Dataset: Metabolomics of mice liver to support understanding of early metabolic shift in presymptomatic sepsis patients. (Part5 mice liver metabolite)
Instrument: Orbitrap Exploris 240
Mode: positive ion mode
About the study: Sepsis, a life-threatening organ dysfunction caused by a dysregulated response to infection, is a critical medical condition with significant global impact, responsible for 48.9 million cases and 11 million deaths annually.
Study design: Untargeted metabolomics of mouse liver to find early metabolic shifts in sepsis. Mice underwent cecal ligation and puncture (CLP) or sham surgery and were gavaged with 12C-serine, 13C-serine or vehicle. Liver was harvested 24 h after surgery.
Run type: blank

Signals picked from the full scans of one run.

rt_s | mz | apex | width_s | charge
884 | 439.380 | 5.9e4 | 5 | -
884 | 206.988 | 5.7e4 | 5 | -
884 | 555.354 | 5.4e4 | 8 | -
884 | 287.269 | 5.1e4 | 7 | -
884 | 73.969 | 4.8e4 | 5 | -
884 | 521.773 | 4.0e5 | 3 | -
884 | 481.818 | 1.1e5 | 13 | -
884 | 172.170 | 7.3e4 | 18 | -
884 | 148.977 | 6.8e4 | 9 | -
884 | 440.268 | 6.4e4 | 5 | -
884 | 237.148 | 5.5e4 | 4 | -
884 | 130.123 | 5.0e4 | 5 | -
885 | 380.337 | 7.7e4 | 17 | -
885 | 121.954 | 5.9e4 | 7 | -
886 | 521.829 | 7.3e4 | 7 | -
886 | 573.359 | 7.0e4 | 9 | -
886 | 148.097 | 5.2e4 | 11 | -
886 | 369.384 | 8.7e4 | 28 | -
886 | 318.264 | 5.6e4 | 5 | -
886 | 308.279 | 5.5e4 | 7 | -
886 | 215.070 | 5.3e4 | 10 | -
887 | 551.346 | 6.5e4 | 11 | -
887 | 114.055 | 6.1e4 | 14 | -
887 | 617.384 | 5.3e4 | 5 | -
888 | 109.065 | 8.5e4 | 44 | -
888 | 197.117 | 7.0e4 | 17 | -
888 | 207.159 | 6.3e4 | 5 | -
888 | 608.385 | 5.8e4 | 10 | -
888 | 158.118 | 4.7e4 | 6 | -
888 | 174.962 | 7.2e4 | 29 | -
888 | 549.507 | 5.9e4 | 7 | -
888 | 88.039 | 5.6e4 | 13 | -
888 | 309.240 | 4.6e4 | 6 | -
889 | 282.204 | 7.1e4 | 5 | -
889 | 528.768 | 6.3e4 | 6 | -
889 | 199.133 | 6.2e4 | 7 | -
890 | 350.326 | 5.6e4 | 7 | -
890 | 412.379 | 2.6e5 | 9 | 1
891 | 448.350 | 6.1e4 | 8 | -
892 | 244.227 | 6.9e4 | 6 | -
892 | 265.253 | 6.2e4 | 6 | -
892 | 168.102 | 6.2e4 | 8 | -
892 | 237.185 | 5.6e4 | 5 | -
892 | 281.211 | 5.1e4 | 5 | -
893 | 103.075 | 7.3e4 | 6 | -
894 | 300.290 | 1.7e5 | 9 | -
894 | 267.157 | 5.3e4 | 10 | -
894 | 628.195 | 3.6e5 | 7 | 1
894 | 202.144 | 6.7e4 | 5 | -
894 | 496.421 | 5.7e4 | 5 | -
895 | 305.245 | 8.4e4 | 7 | -
895 | 242.212 | 7.9e4 | 7 | -
895 | 67.054 | 6.1e4 | 3 | -
896 | 113.096 | 7.1e4 | 51 | -
896 | 131.118 | 4.7e4 | 5 | -
897 | 573.359 | 8.3e4 | 9 | -
